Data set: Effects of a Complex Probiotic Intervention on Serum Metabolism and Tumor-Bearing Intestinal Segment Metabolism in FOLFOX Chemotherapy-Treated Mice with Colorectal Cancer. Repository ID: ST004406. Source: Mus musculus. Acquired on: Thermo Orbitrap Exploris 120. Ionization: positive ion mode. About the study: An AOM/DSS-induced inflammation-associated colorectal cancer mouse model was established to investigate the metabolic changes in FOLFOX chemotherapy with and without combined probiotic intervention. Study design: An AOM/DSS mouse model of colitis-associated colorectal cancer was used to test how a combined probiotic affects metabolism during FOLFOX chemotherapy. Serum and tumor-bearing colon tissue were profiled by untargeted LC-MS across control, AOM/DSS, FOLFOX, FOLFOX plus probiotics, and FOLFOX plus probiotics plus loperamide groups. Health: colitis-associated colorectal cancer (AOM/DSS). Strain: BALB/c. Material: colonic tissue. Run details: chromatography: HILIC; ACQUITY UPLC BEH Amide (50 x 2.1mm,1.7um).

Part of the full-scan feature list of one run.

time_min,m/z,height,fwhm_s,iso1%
2.49,573.304,8.3e5,3,-
2.49,595.285,7.6e5,3,-
2.49,314.207,7.1e5,4,-
2.49,215.139,7.1e5,5,-
2.49,192.102,6.6e5,3,-
2.49,320.175,4.6e5,4,-
2.49,359.229,3.8e5,5,-
2.49,337.140,3.3e5,4,-
2.49,408.395,3.2e5,3,-
2.49,228.027,2.9e5,7,-
2.49,156.077,2.8e5,11,-
2.49,366.089,2.3e5,3,-
2.49,382.067,2.2e5,3,-
2.51,316.127,8.3e5,3,-
2.51,335.128,7.9e5,3,-
2.51,734.569,4.0e5,5,-
2.51,760.585,3.4e5,7,46
2.51,360.177,3.1e5,3,-
2.51,379.172,2.9e5,3,-
2.51,426.029,2.9e5,3,-
2.51,341.193,2.9e5,4,-
2.51,758.569,2.9e5,5,33
2.51,376.154,2.9e5,4,-
2.51,453.264,2.6e5,3,-
2.51,87.093,2.5e5,3,-
2.51,338.147,2.2e5,5,-
2.51,782.569,2.2e5,5,-
2.51,482.066,2.1e5,3,-
2.52,294.145,2.9e6,3,15
2.52,173.081,1.8e6,3,-
2.52,264.126,1.7e6,3,-
2.52,255.119,1.6e6,4,-
2.52,342.169,1.2e6,4,17
2.52,254.136,1.1e6,4,-
2.52,559.324,1.1e6,3,-
2.52,198.974,1.0e6,4,-
2.52,85.028,1.0e6,3,-
2.52,345.188,9.5e5,3,-
2.52,332.101,8.9e5,3,-
2.52,85.030,8.5e5,3,-
2.52,133.099,7.9e5,5,-
2.52,214.092,7.2e5,5,-
2.52,146.060,6.7e5,3,-
2.52,446.203,6.2e5,3,-
2.52,159.092,6.1e5,3,-
2.52,384.395,6.1e5,3,-
2.52,248.043,5.9e5,3,-
2.52,326.193,5.9e5,3,-
2.52,270.110,5.7e5,4,-
2.52,170.060,5.3e5,2,-
2.52,173.128,5.1e5,3,-
2.52,304.044,5.0e5,7,-
2.52,176.066,4.8e5,5,-
2.52,450.244,4.6e5,3,-
2.52,258.054,4.2e5,7,-
2.52,71.049,4.2e5,3,-
2.52,258.137,4.1e5,4,-
2.52,271.097,4.0e5,4,-
2.52,252.101,4.0e5,4,-
2.52,236.124,3.8e5,3,-
2.52,349.101,3.6e5,4,-
2.52,230.070,3.6e5,5,-
2.52,419.280,3.5e5,2,-
2.52,329.211,3.3e5,3,-
2.52,348.206,3.3e5,3,-
2.52,134.114,3.2e5,3,-
2.52,703.575,2.8e5,7,55
2.52,147.113,2.6e5,8,-
2.52,144.081,2.4e5,6,-
2.52,233.087,2.4e5,3,-
2.52,275.010,2.4e5,4,-
2.52,274.115,2.3e5,3,-
2.52,348.175,2.3e5,3,-
2.52,257.117,2.2e5,5,-
2.52,71.050,2.2e5,3,-
2.52,192.040,2.0e5,4,-
2.53,290.196,1.7e6,3,-
2.53,237.160,1.1e6,3,-
2.53,182.081,1.0e6,3,-
2.53,207.080,9.5e5,3,-
2.53,221.095,7.9e5,3,-
2.53,320.127,7.2e5,3,-
2.53,209.092,6.1e5,3,-
2.53,214.948,5.5e5,7,-
2.53,256.118,5.4e5,4,-
2.53,444.318,4.1e5,5,-
2.53,231.091,4.0e5,5,-
2.53,133.108,3.9e5,4,-
2.53,651.339,2.7e5,3,-
2.53,266.088,2.7e5,8,-
2.53,373.256,2.4e5,3,-
2.53,249.061,2.3e5,3,-
2.53,429.270,2.2e5,5,-
2.53,288.070,2.1e5,20,-
2.53,297.062,2.0e5,4,-
2.53,192.066,2.0e5,3,-
2.54,242.100,2.3e6,3,-
2.54,229.155,2.2e6,3,14
2.54,142.134,1.5e6,5,8
2.54,202.107,1.2e6,3,-
2.54,74.071,1.2e6,11,-
2.54,322.107,1.1e6,3,-
2.54,430.266,1.0e6,3,-
2.54,132.093,6.1e5,4,-
2.54,125.107,5.8e5,6,-
2.54,184.097,5.4e5,3,-
2.54,203.150,3.7e5,4,-
2.54,373.182,2.9e5,3,-
2.54,300.191,2.0e5,7,-
2.55,88.112,7.2e5,4,-
2.55,200.023,4.6e5,11,-
2.55,230.138,3.6e5,7,-
2.55,117.048,3.5e5,3,-
2.55,318.085,2.4e5,4,-
2.55,126.022,2.1e5,19,-
2.56,247.176,1.7e6,3,-
2.56,191.150,1.5e6,3,-
2.56,280.129,1.5e6,4,-
2.56,302.111,3.8e5,4,-
2.56,202.155,3.6e5,3,-
2.57,266.204,2.0e6,3,-
2.57,200.077,1.7e6,3,-
2.57,216.054,1.6e6,3,-
2.57,165.098,6.7e5,3,-
2.57,130.086,6.2e5,3,-
2.57,149.125,5.5e5,3,-
2.57,98.975,3.1e5,17,-
2.57,141.005,2.0e5,20,-
2.58,104.099,1.5e6,6,-
2.59,104.134,1.6e6,7,-
2.59,247.202,1.2e6,3,-
2.59,365.207,9.0e5,3,-
2.59,222.183,6.2e5,4,-
2.61,423.287,2.0e5,5,-
2.62,243.183,1.3e6,5,9
2.62,378.137,3.3e5,3,-
2.62,258.093,2.2e5,11,-
2.63,394.115,6.4e5,4,-
2.63,326.192,4.0e5,2,-
2.63,397.271,3.6e5,5,-
2.63,342.170,3.2e5,5,-
2.63,296.218,3.2e5,3,-
2.63,490.186,2.8e5,3,-
2.63,162.076,2.4e5,4,-
2.63,345.187,2.3e5,3,-
2.63,296.053,2.0e5,3,-
2.64,214.092,7.0e5,4,-
2.64,236.074,6.3e5,6,-
2.64,205.044,5.5e5,7,-
2.64,221.018,4.8e5,6,-
2.64,307.122,3.1e5,5,-
2.64,252.048,2.8e5,9,-
2.64,293.078,2.3e5,5,-
2.64,283.129,2.2e5,2,-
2.65,277.101,2.7e5,6,-
2.66,104.081,6.8e5,9,-
2.66,328.152,5.9e5,3,-
2.66,294.145,2.8e5,3,-
2.66,237.090,2.8e5,3,-
2.66,104.139,2.4e5,6,-
2.68,179.005,1.2e6,3,-
2.68,247.111,9.1e5,3,-
2.68,399.271,3.8e5,5,-
2.68,158.067,3.0e5,6,-
2.68,182.075,3.0e5,7,-
2.70,148.114,1.1e6,14,-
2.70,265.077,8.7e5,3,-
2.70,260.197,6.9e5,4,-
2.70,105.114,6.4e5,9,-
2.70,279.134,5.1e5,3,-
2.70,253.118,4.8e5,3,-
2.70,281.054,4.4e5,3,-
2.70,147.117,2.5e5,14,-
2.70,284.029,2.4e5,3,-
2.71,89.035,1.8e6,11,-
2.71,354.107,4.8e5,3,-
2.71,117.048,4.1e5,10,-
2.71,199.101,4.0e5,8,-
2.71,288.203,2.6e5,3,-
2.71,209.996,2.1e5,3,-
2.72,104.053,2.6e6,4,-
2.72,232.049,2.5e6,4,17
2.72,254.031,1.3e6,5,14
2.72,337.056,1.2e6,3,-
2.72,321.079,1.1e6,3,22
2.72,470.130,9.6e5,3,-
2.72,248.026,7.5e5,5,-
2.72,343.061,7.4e5,3,-
2.72,359.037,7.0e5,3,-
2.72,194.022,6.8e5,3,-
2.72,322.055,6.5e5,6,-
2.72,321.239,5.7e5,3,-
2.72,307.044,5.6e5,6,-
2.72,229.032,5.3e5,3,-
2.72,270.007,5.2e5,5,-
2.72,151.058,4.7e5,3,-
2.72,230.139,4.2e5,4,-
2.72,102.055,4.1e5,5,-
2.72,268.113,3.8e5,3,-
2.72,1089.175,3.4e5,3,-
2.72,330.202,3.3e5,5,-
2.72,270.059,3.0e5,5,-
2.72,261.039,2.8e5,4,-
2.72,284.087,2.8e5,3,-
2.72,272.982,2.5e5,3,-
2.72,444.014,2.5e5,3,-
2.72,176.122,2.5e5,16,-
2.72,172.108,2.4e5,3,-
2.72,280.129,2.2e5,3,-
2.72,289.053,2.1e5,3,-
2.72,265.999,2.1e5,4,-
2.73,240.120,2.9e6,3,10
2.73,219.136,2.5e6,4,-
2.73,142.035,2.0e6,10,13
2.73,166.051,1.3e6,11,12
2.73,159.065,1.3e6,3,-
2.73,158.012,1.1e6,9,-
2.73,256.094,9.2e5,5,-
2.73,85.028,8.1e5,3,-
2.73,85.030,7.7e5,2,-
2.73,184.003,7.5e5,33,-
2.73,83.060,7.4e5,5,-
2.73,298.116,5.7e5,3,-
2.73,247.177,4.9e5,5,-
2.73,235.023,4.2e5,4,-
2.73,300.129,4.1e5,3,-
2.73,286.107,4.0e5,3,-
2.73,345.250,4.0e5,4,-
2.73,206.078,3.2e5,8,-
2.73,314.009,3.1e5,3,-
2.73,263.074,2.8e5,5,-
2.73,257.005,2.7e5,4,-
2.73,141.113,2.7e5,7,-
2.73,283.021,2.4e5,3,-
2.73,316.107,2.4e5,3,-
2.73,332.052,2.2e5,7,-
2.73,336.034,2.1e5,4,-
2.73,292.060,2.1e5,7,-
2.74,303.145,1.3e6,9,-
2.74,282.142,8.7e5,3,-
2.74,269.113,7.3e5,3,-
2.74,173.071,2.4e5,5,-
2.74,247.004,2.3e5,7,-
2.74,97.991,2.1e5,3,-
2.75,189.123,2.5e6,3,-
2.75,175.108,1.4e6,3,-
2.75,199.999,7.7e5,12,-
2.75,98.975,5.4e5,9,-
2.75,104.992,3.3e5,8,-
2.75,208.181,3.1e5,7,-
2.75,263.061,2.6e5,3,-
2.75,158.973,2.2e5,7,-
2.75,297.991,2.1e5,7,-
2.75,228.098,2.1e5,7,-
2.75,171.113,2.0e5,7,-
2.76,127.098,2.8e6,9,-
2.76,86.096,2.8e6,6,-
2.76,124.024,2.4e6,7,11
2.76,99.092,1.7e6,14,-
2.76,199.001,1.4e6,20,-
2.76,169.986,9.4e5,3,-
2.76,200.023,8.7e5,7,-
2.76,184.045,8.1e5,9,-
2.76,103.123,7.6e5,7,-
2.76,200.996,6.2e5,8,-
2.76,89.071,4.0e5,7,-
2.76,102.128,2.5e5,21,-
2.76,128.082,2.5e5,6,-
2.76,163.050,2.3e5,10,-
2.76,138.041,2.2e5,9,-
2.77,188.176,2.8e6,18,10
2.77,168.090,2.7e6,4,-
2.77,146.165,2.6e6,11,7
2.77,74.096,1.2e6,13,-
2.77,142.134,1.2e6,7,-
2.77,202.118,1.1e6,8,-
2.77,89.107,8.5e5,9,-
2.77,405.159,7.1e5,3,-
2.77,122.081,6.0e5,13,-
2.77,145.108,5.8e5,7,-
2.77,112.050,5.8e5,10,-
2.77,192.123,5.6e5,18,-
2.77,136.062,5.3e5,11,-
2.77,412.171,5.2e5,3,-
2.77,331.234,5.2e5,3,-
2.77,125.107,5.0e5,9,-
2.77,145.133,4.9e5,4,-
2.77,117.102,4.6e5,9,-
2.77,97.076,4.0e5,15,-
2.77,156.149,3.7e5,18,-
2.77,111.055,3.4e5,8,-
2.77,116.082,3.4e5,9,-
2.77,359.240,3.2e5,5,-
2.77,152.070,2.7e5,12,-
2.77,88.087,2.5e5,8,-
2.77,377.196,2.4e5,3,-
2.77,85.076,2.4e5,13,-
2.77,154.134,2.3e5,9,-
2.77,389.251,2.0e5,6,-
2.79,171.076,9.4e5,5,-
2.79,525.102,6.1e5,3,-
2.79,520.039,5.9e5,5,34
2.79,512.050,3.7e5,6,43
2.79,332.517,3.5e5,6,-
2.79,304.149,3.4e5,7,-
2.79,342.156,3.4e5,5,-
2.79,389.033,2.9e5,6,-
2.79,130.050,2.6e5,5,-
2.79,461.254,2.4e5,4,-
2.80,228.109,2.5e6,4,8
2.80,205.118,1.5e6,5,8
2.80,148.004,1.2e6,9,-
2.80,246.133,9.6e5,3,-
2.80,699.574,7.9e5,5,62
2.80,286.176,5.6e5,4,-
2.80,582.546,4.7e5,5,-
2.80,637.066,4.5e5,5,-
2.80,645.054,4.3e5,5,65
2.80,707.562,4.2e5,5,-
2.80,638.065,3.9e5,5,-
2.80,156.077,3.6e5,5,-
2.80,134.117,3.4e5,4,-
2.80,157.097,3.0e5,4,-
2.80,184.073,2.9e5,7,-
2.80,763.078,2.8e5,4,-
2.80,833.571,2.3e5,3,-
2.80,703.574,2.3e5,4,-
2.80,211.071,2.2e5,6,-
2.81,1018.151,2.7e6,3,46
2.81,893.136,2.2e6,3,49
2.81,768.122,1.9e6,3,49
2.81,697.101,1.7e6,3,64
2.81,830.628,1.5e6,3,75
2.81,108.011,1.3e6,4,-
2.81,127.021,1.3e6,3,-
2.81,1143.166,1.2e6,3,65
2.81,884.622,1.1e6,3,73
2.81,822.115,1.1e6,3,53
2.81,955.643,8.2e5,3,77
2.81,163.978,6.6e5,8,-
2.81,1009.636,6.5e5,3,86
2.81,831.129,6.5e5,3,73
2.81,127.019,6.3e5,4,-
2.81,1080.658,6.2e5,3,102
2.81,643.107,6.2e5,3,-
2.81,393.078,6.2e5,3,-
2.81,697.602,6.0e5,3,68
2.81,768.622,5.9e5,3,-
2.81,885.124,5.6e5,3,143
2.81,948.128,5.4e5,3,-
2.81,893.637,5.2e5,3,88
2.81,258.110,4.9e5,3,-
2.81,947.130,4.9e5,3,-
2.81,688.587,4.7e5,3,-
2.81,630.073,4.6e5,3,-
2.81,705.614,4.5e5,3,-
2.81,505.057,4.4e5,3,-
2.81,887.094,4.0e5,3,90
2.81,813.602,4.0e5,3,-
2.81,1018.651,3.7e5,3,-
2.81,1082.157,3.1e5,3,118
2.81,83.455,2.9e5,3,-
2.81,1143.666,2.9e5,3,-
2.81,1010.136,2.9e5,3,196
2.81,183.076,2.8e5,6,-
2.81,947.630,2.8e5,3,-
2.81,770.068,2.5e5,4,-
2.81,832.575,2.4e5,3,-
2.81,155.081,2.0e5,4,-
2.82,574.557,7.1e5,5,42
2.82,270.010,6.8e5,5,-
2.82,242.150,6.5e5,3,-
2.82,322.106,5.8e5,2,-
2.82,243.134,5.5e5,4,-
2.82,190.082,4.3e5,4,-
2.82,201.087,4.3e5,3,-
2.82,762.080,4.1e5,4,52
2.82,300.192,3.6e5,3,-
2.82,219.097,3.5e5,3,-
2.82,148.060,2.5e5,11,-
2.82,771.067,2.2e5,3,-
2.83,207.080,1.7e6,3,-
2.83,395.024,1.6e6,6,-
2.83,274.165,1.4e6,3,13
2.83,388.034,1.3e6,6,32
2.83,168.044,1.2e6,3,-
2.83,269.113,5.5e5,3,-
2.83,575.557,5.5e5,5,41
2.83,457.532,5.1e5,5,34
2.83,396.023,4.8e5,5,-
2.83,168.065,3.6e5,3,-
2.83,700.074,3.5e5,5,57
2.83,583.545,2.5e5,5,-
2.83,131.094,2.4e5,9,-
2.83,637.567,2.1e5,5,63
2.84,127.123,2.3e6,7,8
2.84,773.077,1.9e6,7,22
2.84,189.018,1.4e6,11,10
2.84,398.020,1.4e6,9,27
2.84,230.044,1.2e6,11,15
